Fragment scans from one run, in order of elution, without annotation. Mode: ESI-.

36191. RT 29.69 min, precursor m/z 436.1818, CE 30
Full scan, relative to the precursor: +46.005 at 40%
strong (>30%): 61.9882
medium (5-30%): 325.9275 195.1960 150.9379 264.8852 197.0433

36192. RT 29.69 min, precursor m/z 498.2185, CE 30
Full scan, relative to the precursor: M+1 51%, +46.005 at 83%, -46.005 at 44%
strong (>30%): 61.9884
medium (5-30%): 114.0297 63.8928 450.8214 195.1503

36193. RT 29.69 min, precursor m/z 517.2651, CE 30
strong (>30%): 417.0594 158.9756 190.2241 304.2696 67.8877 61.9246 62.9853

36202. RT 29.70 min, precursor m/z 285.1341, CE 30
strong (>30%): 59.0139 285.1351

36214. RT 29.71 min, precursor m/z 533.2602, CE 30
strong (>30%): 100.9335 158.9744 519.8976 473.1375 178.7820

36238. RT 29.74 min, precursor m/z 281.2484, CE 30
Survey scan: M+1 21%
strong (>30%): 281.2485
weak (<5%): 281.1828 281.3302 281.1406 281.3120

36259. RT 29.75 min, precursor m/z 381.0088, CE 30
strong (>30%): 217.0030
medium (5-30%): 61.9883 96.5714 337.2815 56.6847 136.3327 165.4801 133.3672

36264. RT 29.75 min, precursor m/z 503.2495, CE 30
strong (>30%): 59.0138 93.8180 95.8370 285.3869 106.5955 63.8583 67.1170 63.9417

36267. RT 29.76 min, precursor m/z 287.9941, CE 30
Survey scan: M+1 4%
strong (>30%): 59.0138
medium (5-30%): 69.8392 97.5615 179.8425 54.8526 218.4734 217.7422

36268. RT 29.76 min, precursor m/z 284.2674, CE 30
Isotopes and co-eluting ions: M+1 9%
strong (>30%): 284.2675
medium (5-30%): 68.0002 146.0695 108.9769

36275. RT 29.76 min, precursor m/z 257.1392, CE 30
strong (>30%): 87.0090 257.1376 59.0138 113.0610 153.0924 213.1144 253.9594 155.0712

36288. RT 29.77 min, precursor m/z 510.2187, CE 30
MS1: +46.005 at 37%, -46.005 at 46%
strong (>30%): 61.9882
medium (5-30%): 273.8980 89.9275 170.0234

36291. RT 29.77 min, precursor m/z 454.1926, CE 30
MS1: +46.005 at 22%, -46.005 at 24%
strong (>30%): 61.9882
medium (5-30%): 288.0296 54.7131 50.1366 60.8262 58.8901 101.1712 94.2719 51.6239 83.5744

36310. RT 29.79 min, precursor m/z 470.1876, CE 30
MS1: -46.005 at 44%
strong (>30%): 61.9882

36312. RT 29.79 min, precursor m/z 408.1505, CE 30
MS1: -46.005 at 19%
strong (>30%): 61.9883
medium (5-30%): 337.0051

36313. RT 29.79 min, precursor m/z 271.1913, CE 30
strong (>30%): 271.1932 87.0086 59.0140 183.1039 167.2138 201.0823

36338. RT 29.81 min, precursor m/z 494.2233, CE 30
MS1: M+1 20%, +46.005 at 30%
strong (>30%): 61.9883
medium (5-30%): 429.0107 250.9721 133.8436 89.0615

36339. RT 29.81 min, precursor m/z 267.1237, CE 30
strong (>30%): 67.0564 257.0924

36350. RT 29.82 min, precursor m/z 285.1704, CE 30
strong (>30%): 59.0139 285.1733 126.0583 99.0451 84.0062 144.1115 62.9612

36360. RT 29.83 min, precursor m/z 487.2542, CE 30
strong (>30%): 59.0138 61.9884 123.3482 76.7956 64.1954

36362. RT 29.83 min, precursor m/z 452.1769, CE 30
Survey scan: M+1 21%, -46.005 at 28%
strong (>30%): 61.9882
medium (5-30%): 62.4700 77.5279

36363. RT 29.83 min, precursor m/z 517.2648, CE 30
strong (>30%): 61.9883 158.9771 245.0985 396.0406 338.0389 143.0720

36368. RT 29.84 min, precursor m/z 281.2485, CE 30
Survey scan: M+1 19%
strong (>30%): 281.2485
weak (<5%): 281.1826 281.3305 281.1409 281.3118

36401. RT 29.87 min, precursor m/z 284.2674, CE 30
strong (>30%): 284.2683
medium (5-30%): 59.0139 250.9671 216.0101 168.8301 202.0304 114.9139 181.0061

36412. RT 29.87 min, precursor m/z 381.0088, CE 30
strong (>30%): 217.0035
medium (5-30%): 288.0586 89.5231 59.3985 73.5035 243.5941 59.8758 203.4540

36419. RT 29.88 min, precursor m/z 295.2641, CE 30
strong (>30%): 295.2643
medium (5-30%): 53.9053

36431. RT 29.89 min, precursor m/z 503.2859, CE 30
strong (>30%): 59.0138 317.0038 112.9857 343.3674 54.8923 66.0345

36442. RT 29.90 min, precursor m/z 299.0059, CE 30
strong (>30%): 217.0031
medium (5-30%): 59.0138 79.0354 229.1288 189.0696

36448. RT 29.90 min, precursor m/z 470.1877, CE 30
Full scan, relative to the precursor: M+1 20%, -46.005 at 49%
strong (>30%): 61.9881
medium (5-30%): 108.1172 61.9849 170.9940 168.0651 164.0523

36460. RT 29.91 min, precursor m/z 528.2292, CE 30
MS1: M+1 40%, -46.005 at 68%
strong (>30%): 61.9883 112.1834
medium (5-30%): 167.4519 187.1122 96.6725

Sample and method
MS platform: Thermo Orbitrap ID-X Tribrid
Study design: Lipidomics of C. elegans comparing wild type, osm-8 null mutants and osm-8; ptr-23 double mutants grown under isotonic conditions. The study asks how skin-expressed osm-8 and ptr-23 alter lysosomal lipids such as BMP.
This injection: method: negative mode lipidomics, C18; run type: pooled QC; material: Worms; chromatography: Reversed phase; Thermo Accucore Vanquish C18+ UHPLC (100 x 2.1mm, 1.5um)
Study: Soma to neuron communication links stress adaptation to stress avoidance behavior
